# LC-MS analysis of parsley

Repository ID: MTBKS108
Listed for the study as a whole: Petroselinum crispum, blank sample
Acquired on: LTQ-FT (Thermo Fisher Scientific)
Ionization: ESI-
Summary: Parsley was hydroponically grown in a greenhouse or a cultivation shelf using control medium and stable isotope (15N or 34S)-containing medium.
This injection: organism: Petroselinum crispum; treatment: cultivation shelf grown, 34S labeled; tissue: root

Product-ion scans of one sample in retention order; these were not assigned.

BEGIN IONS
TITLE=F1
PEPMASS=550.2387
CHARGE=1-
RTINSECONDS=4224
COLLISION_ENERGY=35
179.1063 7
210.1365 6
254.1087 50
272.2246 9
290.0750 58
308.0988 100
316.2489 4
342.1995 7
454.2976 6
470.3499 10
496.2241 5
506.2230 15
514.3480 14
532.3310 8
END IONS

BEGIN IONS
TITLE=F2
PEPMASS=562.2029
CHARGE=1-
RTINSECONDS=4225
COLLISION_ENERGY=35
374.3215 4
392.3087 11
407.2334 5
420.2266 3
438.3413 5
443.2384 4
464.3407 3
474.2776 4
482.2841 34
500.2776 20
508.2707 3
518.2976 55
526.2676 6
544.1908 100
END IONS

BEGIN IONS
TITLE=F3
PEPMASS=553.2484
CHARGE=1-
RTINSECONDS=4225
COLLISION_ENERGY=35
162.1411 23
255.1356 38
256.0657 34
290.1446 24
291.1573 59
292.1351 54
308.1278 49
309.3181 42
310.2446 100
311.0925 75
473.3267 45
499.3376 26
517.2940 92
535.2642 36
END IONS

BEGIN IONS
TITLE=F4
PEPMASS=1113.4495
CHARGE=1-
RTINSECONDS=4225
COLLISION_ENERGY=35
503.1696 45
528.3401 22
533.4569 30
689.4959 31
923.2571 9
951.4072 100
1071.6160 38
1097.1425 49
END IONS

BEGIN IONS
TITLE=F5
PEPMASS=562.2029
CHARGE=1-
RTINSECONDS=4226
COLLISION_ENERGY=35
484.3982 5
510.3452 10
520.3768 4
528.2874 12
546.3047 100
END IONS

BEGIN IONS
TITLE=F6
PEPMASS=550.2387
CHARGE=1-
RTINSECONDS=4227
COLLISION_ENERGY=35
161.9055 3
179.0799 6
210.1449 4
254.0758 44
272.1895 9
290.1504 50
308.1257 100
342.1741 9
454.3494 5
470.2928 10
496.4057 7
506.3126 12
514.2764 12
532.2416 6
END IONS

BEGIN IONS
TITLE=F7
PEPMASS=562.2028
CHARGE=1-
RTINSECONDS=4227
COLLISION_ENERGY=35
269.0701 31
393.2433 12
431.2627 7
439.4413 7
445.2675 8
482.2472 20
483.3405 32
500.2437 13
501.3202 23
518.2435 29
519.2911 40
527.3192 8
544.2256 60
545.2634 100
END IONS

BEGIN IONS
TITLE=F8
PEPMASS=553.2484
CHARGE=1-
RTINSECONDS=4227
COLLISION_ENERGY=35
255.1113 40
256.1340 60
257.0678 38
290.1283 47
291.1592 49
292.2498 74
308.1869 47
309.1500 73
310.1367 100
311.2065 45
473.3386 35
509.3467 77
517.2944 95
535.3117 70
END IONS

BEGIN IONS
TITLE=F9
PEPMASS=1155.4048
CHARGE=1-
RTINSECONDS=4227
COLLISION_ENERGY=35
335.1458 6
359.8316 14
361.1523 100
362.0583 45
603.2001 84
604.1860 36
638.1660 7
671.0983 10
827.2546 8
831.6383 12
913.1877 25
1107.6122 11
1111.5078 8
1137.4729 14
END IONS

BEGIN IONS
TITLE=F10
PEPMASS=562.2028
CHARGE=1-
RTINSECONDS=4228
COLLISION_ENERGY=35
269.2268 5
270.1284 4
440.7160 3
441.4330 3
466.3726 2
483.5863 2
484.3949 5
502.2787 2
510.3312 11
520.3167 8
528.3179 12
546.2282 100
END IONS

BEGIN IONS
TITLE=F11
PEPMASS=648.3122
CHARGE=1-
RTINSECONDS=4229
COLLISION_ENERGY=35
210.1483 3
254.1272 20
272.0639 100
308.0726 4
375.4072 25
471.5385 5
END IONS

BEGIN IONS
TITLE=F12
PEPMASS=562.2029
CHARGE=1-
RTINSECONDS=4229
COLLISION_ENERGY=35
269.1067 84
393.2844 14
431.2600 22
439.3596 6
445.0063 6
465.3505 7
482.5226 10
483.1987 30
501.2033 13
518.2739 14
519.3134 46
527.1984 11
544.2419 18
545.2324 100
END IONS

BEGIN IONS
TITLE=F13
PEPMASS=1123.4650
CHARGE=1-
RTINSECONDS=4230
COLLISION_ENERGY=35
313.2517 15
330.0867 26
572.3568 14
585.1634 25
621.2682 18
639.1727 100
714.4196 19
837.6191 68
863.5480 23
880.4230 23
881.1730 62
909.6250 33
1045.4939 16
1105.1407 38
END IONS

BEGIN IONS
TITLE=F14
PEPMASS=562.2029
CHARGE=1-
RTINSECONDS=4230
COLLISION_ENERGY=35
269.0906 9
270.0954 12
383.7394 4
432.2374 3
441.3329 3
467.5567 2
484.1658 5
510.3174 17
520.3270 8
528.2921 24
546.3349 100
END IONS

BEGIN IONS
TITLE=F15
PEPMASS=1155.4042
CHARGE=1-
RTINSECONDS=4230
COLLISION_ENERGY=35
359.8354 6
360.9433 49
362.1440 41
380.8406 4
602.0274 3
603.1623 100
604.1774 40
606.3537 3
912.0139 13
912.9362 33
913.6138 6
1111.7473 7
1134.8064 6
1137.3146 20
END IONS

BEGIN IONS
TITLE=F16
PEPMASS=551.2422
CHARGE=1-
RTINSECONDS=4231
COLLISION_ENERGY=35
254.0190 51
255.1639 25
273.1301 8
290.0974 45
291.1243 41
308.0744 100
309.0662 82
454.1598 8
455.2875 10
471.2933 11
497.3283 21
507.2044 29
515.3593 35
533.2507 15
END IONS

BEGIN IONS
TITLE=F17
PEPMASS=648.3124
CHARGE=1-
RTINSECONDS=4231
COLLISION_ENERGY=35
210.1901 4
254.1564 21
272.1016 100
308.1541 5
375.3638 27
END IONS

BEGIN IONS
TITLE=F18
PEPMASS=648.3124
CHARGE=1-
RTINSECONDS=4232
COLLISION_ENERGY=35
210.0308 6
254.0783 22
255.1191 9
272.1109 100
273.2030 39
308.1599 3
375.2805 15
376.2756 16
605.3864 6
END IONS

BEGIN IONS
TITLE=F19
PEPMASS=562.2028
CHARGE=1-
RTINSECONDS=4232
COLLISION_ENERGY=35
269.0869 100
339.3575 3
431.2521 25
443.2326 3
483.3602 6
501.2462 5
518.5900 9
519.3531 10
544.3746 4
545.3022 23
END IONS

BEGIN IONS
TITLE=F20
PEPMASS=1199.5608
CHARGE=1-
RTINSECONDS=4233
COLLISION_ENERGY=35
704.4489 23
890.2472 64
1140.3740 34
1153.6304 10
1156.3911 18
1169.4568 100
END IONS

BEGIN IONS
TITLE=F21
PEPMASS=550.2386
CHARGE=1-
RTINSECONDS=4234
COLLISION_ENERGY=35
179.0327 10
254.0538 40
255.0945 19
290.1143 57
291.0326 35
308.0651 100
309.1145 87
342.2496 9
455.3330 21
471.3943 15
497.3229 18
507.1934 38
515.1947 26
533.1526 19
END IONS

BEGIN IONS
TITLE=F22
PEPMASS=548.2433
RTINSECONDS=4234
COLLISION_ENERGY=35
254.0480 100
306.3571 66
458.9577 60
END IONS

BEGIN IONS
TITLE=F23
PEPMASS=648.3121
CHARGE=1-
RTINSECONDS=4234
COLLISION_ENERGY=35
210.2321 5
254.0734 21
272.1276 100
308.1086 5
375.2648 27
END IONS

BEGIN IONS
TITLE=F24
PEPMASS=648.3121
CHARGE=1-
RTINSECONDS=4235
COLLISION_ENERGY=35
210.1282 4
254.0825 18
255.1871 5
272.1304 100
273.1096 24
308.1378 3
375.3774 17
376.3158 10
605.2239 3
END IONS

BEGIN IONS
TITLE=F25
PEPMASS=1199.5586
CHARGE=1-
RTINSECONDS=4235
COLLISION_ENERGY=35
505.2629 36
528.1364 53
721.1975 17
780.6069 26
889.8750 100
941.2661 17
1139.1748 12
1155.7300 55
1163.2277 19
END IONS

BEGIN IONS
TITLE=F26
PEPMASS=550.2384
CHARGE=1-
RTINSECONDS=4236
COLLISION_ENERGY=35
254.1411 50
255.2549 23
272.1742 12
290.0846 68
291.1816 23
308.1024 100
309.1546 63
455.3245 9
471.4045 16
497.3514 12
507.3682 20
514.3350 16
515.3282 21
533.3466 19
END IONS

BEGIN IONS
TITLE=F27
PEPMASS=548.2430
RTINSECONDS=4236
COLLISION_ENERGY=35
288.0455 24
366.1010 73
397.0753 70
431.2149 19
485.2719 39
527.8452 71
529.8954 100
543.1927 27
END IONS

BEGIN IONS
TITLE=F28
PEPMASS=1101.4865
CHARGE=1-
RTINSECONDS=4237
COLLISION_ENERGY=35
640.5822 31
649.9341 32
650.5627 17
687.0883 82
729.4498 11
781.4539 14
887.4796 55
903.0664 100
938.9176 29
941.5205 27
977.4751 36
1050.7383 49
1070.9524 16
1083.6042 98
END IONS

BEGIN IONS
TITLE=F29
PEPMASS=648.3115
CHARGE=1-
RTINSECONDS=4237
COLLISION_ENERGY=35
210.0736 4
254.0556 18
255.0299 5
272.1111 100
273.1102 22
308.1128 6
375.2989 13
376.3471 13
605.4111 3
631.2515 2
END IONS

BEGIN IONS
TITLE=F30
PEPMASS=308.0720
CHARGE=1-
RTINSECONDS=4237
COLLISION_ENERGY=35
127.9504 9
143.0089 8
161.9584 10
179.0256 17
210.1808 5
254.0791 87
272.0957 100
290.1484 62
END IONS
